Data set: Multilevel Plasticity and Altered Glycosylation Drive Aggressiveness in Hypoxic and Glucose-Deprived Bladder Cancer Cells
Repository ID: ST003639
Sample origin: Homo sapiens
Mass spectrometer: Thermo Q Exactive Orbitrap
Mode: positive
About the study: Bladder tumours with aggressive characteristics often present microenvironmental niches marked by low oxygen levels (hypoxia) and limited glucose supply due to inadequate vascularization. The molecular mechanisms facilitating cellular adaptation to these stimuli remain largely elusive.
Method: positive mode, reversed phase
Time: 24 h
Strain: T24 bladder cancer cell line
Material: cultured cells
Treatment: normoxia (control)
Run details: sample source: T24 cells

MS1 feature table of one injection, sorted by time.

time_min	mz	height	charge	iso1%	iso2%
15.73	160.0548	8.1e4	-	-	-
15.73	174.0703	7.2e4	-	-	-
15.75	121.0269	3.1e5	-	-	-
15.75	144.0366	2.6e5	-	-	-
15.75	190.9441	2.4e5	-	-	-
15.75	245.9476	1.8e5	-	-	-
15.75	154.9965	1.6e5	-	-	-
15.75	170.9850	1.4e5	-	-	-
15.75	183.9853	1.3e5	-	-	-
15.75	110.5189	1.3e5	-	-	-
15.75	154.9380	1.1e5	-	-	-
15.75	186.4860	1.1e5	-	-	-
15.75	187.9984	9.8e4	-	-	-
15.75	339.1379	9.3e4	-	-	-
15.75	98.5154	8.2e4	-	-	-
15.77	195.9934	2.2e5	-	-	-
15.77	171.0344	2.1e5	-	-	-
15.77	184.0025	2.1e5	-	-	-
15.77	83.0610	1.8e5	-	-	-
15.77	217.9529	1.3e5	-	-	-
15.77	122.0280	1.0e5	-	-	-
15.77	240.0475	8.8e4	-	-	-
15.77	261.9586	8.8e4	-	-	-
15.77	175.0544	7.7e4	-	-	-
15.77	121.0209	6.8e4	-	-	-
15.77	123.0553	6.5e4	-	-	-
15.79	143.0847	2.6e5	-	-	-
15.79	162.9492	2.3e5	-	-	-
15.79	221.0167	1.8e5	-	-	-
15.79	136.0642	1.6e5	-	-	-
15.79	176.0317	1.1e5	-	-	-
15.79	285.8936	1.1e5	-	-	-
15.79	143.0298	1.0e5	-	-	-
15.79	158.0391	1.0e5	-	-	-
15.79	255.0439	8.6e4	-	-	-
15.79	199.0291	8.5e4	-	-	-
15.79	216.0808	8.2e4	-	-	-
15.79	206.9164	8.1e4	-	-	-
15.79	129.0241	7.7e4	-	-	-
15.79	162.0339	7.7e4	-	-	-
15.79	89.5103	7.5e4	-	-	-
15.79	165.9728	7.0e4	-	-	-
15.79	168.1242	6.2e4	-	-	-
15.81	143.0336	2.4e5	-	-	-
15.81	297.9253	2.1e5	-	-	-
15.81	202.1016	1.5e5	-	-	-
15.81	154.9834	1.3e5	-	-	-
15.81	237.0270	1.3e5	-	-	-
15.81	120.0191	1.2e5	-	-	-
15.81	325.9201	1.0e5	-	-	-
15.81	83.0394	7.7e4	-	-	-
15.81	137.0000	7.5e4	-	-	-
15.83	113.9597	2.1e5	-	-	-
15.83	174.9532	1.3e5	-	-	-
15.83	102.0096	8.8e4	-	-	-
15.85	147.0343	3.0e5	-	-	-
15.85	99.0128	1.7e5	-	-	-
15.85	115.9680	9.2e4	-	-	-
15.85	223.0963	8.2e4	-	-	-
15.87	113.9323	2.1e5	-	-	-
15.87	180.0268	1.7e5	-	-	-
15.87	172.0544	1.0e5	-	-	-
15.87	157.0110	8.9e4	-	-	-
15.87	132.0035	8.3e4	-	-	-
15.87	98.4864	6.2e4	-	-	-
15.90	153.0109	1.5e5	-	-	-
15.90	130.9772	1.5e5	-	-	-
15.90	113.9706	1.3e5	-	-	-
15.90	296.9175	1.3e5	-	-	-
15.90	120.0282	1.1e5	-	-	-
15.90	143.0583	1.0e5	-	-	-
15.90	265.9660	1.0e5	-	-	-
15.90	237.9349	9.0e4	-	-	-
15.90	237.9713	8.6e4	-	-	-
15.90	83.5177	8.5e4	-	-	-
15.90	119.0398	7.6e4	-	-	-
15.90	131.0115	6.4e4	-	-	-
15.92	113.9769	1.4e5	-	-	-
15.92	236.9509	1.1e5	-	-	-
15.92	136.0386	8.7e4	-	-	-
15.92	108.0008	7.1e4	-	-	-
15.92	392.8652	6.5e4	-	-	-
15.94	167.9819	1.8e5	-	-	-
15.94	242.0345	1.6e5	-	-	-
15.94	147.9704	1.4e5	-	-	-
15.94	249.9700	1.3e5	-	-	-
15.94	120.0278	1.2e5	-	-	-
15.94	238.4339	1.1e5	-	-	-
15.96	136.0161	1.8e5	-	-	-
15.96	127.9669	1.4e5	-	-	-
15.96	206.4341	1.2e5	-	-	-
15.96	130.9705	1.0e5	-	-	-
15.96	127.0469	7.5e4	-	-	-
15.96	228.1174	6.4e4	-	-	-
15.96	98.5385	6.2e4	-	-	-
15.96	91.0547	5.6e4	-	-	-
15.98	299.9124	2.9e5	-	-	-
15.98	130.9608	1.3e5	-	-	-
15.98	170.4694	1.2e5	-	-	-
15.98	202.9478	1.1e5	-	-	-
15.98	173.0134	1.0e5	-	-	-
15.98	96.9612	8.5e4	-	-	-
15.98	150.9510	7.7e4	-	-	-
15.98	132.9748	6.4e4	-	-	-
16.00	113.9310	2.4e5	-	-	-
16.00	113.9606	1.7e5	-	-	-
16.00	186.0084	1.4e5	-	-	-
16.00	139.9822	1.3e5	-	-	-
16.00	139.0205	6.3e4	-	-	-
16.00	143.1257	6.3e4	-	-	-
16.02	113.9970	2.0e5	-	-	-
16.02	273.8932	1.3e5	-	-	-
16.02	214.0034	1.0e5	-	-	-
16.02	99.0113	9.3e4	-	-	-
16.02	167.9537	9.0e4	-	-	-
16.02	251.9139	8.5e4	-	-	-
16.02	153.9978	7.7e4	-	-	-
16.04	172.9932	1.8e5	-	-	-
16.04	130.9710	1.5e5	-	-	-
16.04	130.9822	9.6e4	-	-	-
16.04	196.0448	8.3e4	-	-	-
16.04	208.9803	7.2e4	-	-	-
16.04	292.0600	5.7e4	-	-	-
16.04	149.0295	5.2e4	-	-	-
16.06	113.9696	1.7e5	-	-	-
16.06	130.9763	1.4e5	-	-	-
16.06	494.8108	9.2e4	-	-	-
16.08	141.9644	1.1e5	-	-	-
16.08	120.0200	7.4e4	-	-	-
16.10	303.8834	2.2e5	-	-	-
16.10	199.0127	8.0e4	-	-	-
16.10	173.9804	7.6e4	-	-	-
16.12	229.0393	1.0e5	-	-	-
16.12	265.9805	9.2e4	-	-	-
16.12	128.9998	7.3e4	-	-	-
16.12	110.0604	6.0e4	-	-	-
16.15	135.9804	1.2e5	-	-	-
16.15	130.9276	1.1e5	-	-	-
16.15	132.9705	1.0e5	-	-	-
16.15	231.0550	9.2e4	-	-	-
16.17	102.9481	9.2e4	-	-	-
16.17	131.9635	7.0e4	-	-	-
16.17	259.0498	6.8e4	-	-	-
16.17	162.9737	6.3e4	-	-	-
16.17	110.9608	6.0e4	-	-	-
16.17	130.9556	5.6e4	-	-	-
16.19	130.9612	1.4e5	-	-	-
16.19	113.9509	1.1e5	-	-	-
16.19	141.9526	9.6e4	-	-	-
16.19	194.9262	6.8e4	-	-	-
16.19	470.8119	6.0e4	-	-	-
16.21	106.0083	5.8e4	-	-	-
16.23	181.1585	7.1e4	-	-	-
16.23	202.0119	6.8e4	-	-	-
16.23	175.9878	5.2e4	-	-	-
16.25	136.0382	8.3e4	-	-	-
16.25	183.9853	7.6e4	-	-	-
16.25	218.0234	6.7e4	-	-	-
16.27	157.0110	6.3e4	-	-	-
16.27	190.9873	6.0e4	-	-	-
16.30	130.9261	1.5e5	-	-	-
16.30	141.9507	8.5e4	-	-	-
16.34	160.9722	8.2e4	-	-	-
16.34	109.0764	5.6e4	-	-	-
16.36	88.1126	6.0e4	-	-	-
16.38	136.0636	1.6e5	-	-	-
16.38	131.0074	1.0e5	-	-	-
16.38	204.0079	7.3e4	-	-	-
16.38	160.9694	5.3e4	-	-	-
16.40	136.0161	1.8e5	-	-	-
16.40	139.0202	8.0e4	-	-	-
16.40	237.1160	5.9e4	-	-	-
16.43	141.9526	1.1e5	-	-	-
16.43	234.9469	9.0e4	-	-	-
16.43	120.0191	8.7e4	-	-	-
16.47	141.9644	1.5e5	-	-	-
16.47	175.1117	6.1e4	-	-	-
16.49	139.0198	5.7e4	-	-	-
16.51	111.0236	7.4e4	-	-	-
16.51	106.9923	6.9e4	-	-	-
16.51	130.0433	5.6e4	-	-	-
16.51	292.0600	5.5e4	-	-	-
16.53	130.9741	8.4e4	-	-	-
16.53	97.1017	7.1e4	-	-	-
16.53	109.0110	5.8e4	-	-	-
16.55	164.0786	6.3e4	-	-	-
16.58	90.0089	1.4e5	-	-	-
16.58	162.0339	5.6e4	-	-	-
16.58	164.1149	5.0e4	-	-	-
16.60	99.0142	2.5e5	-	-	-
16.60	195.9934	5.7e4	-	-	-
16.60	290.9119	5.2e4	-	-	-
16.62	141.9644	1.5e5	-	-	-
16.62	149.0597	6.9e4	-	-	-
16.62	98.5157	6.7e4	-	-	-
16.62	119.9605	6.4e4	-	-	-
16.62	106.0084	6.2e4	-	-	-
16.62	100.9322	6.1e4	-	-	-
16.62	247.2055	5.9e4	-	-	-
16.62	136.0835	5.2e4	-	-	-
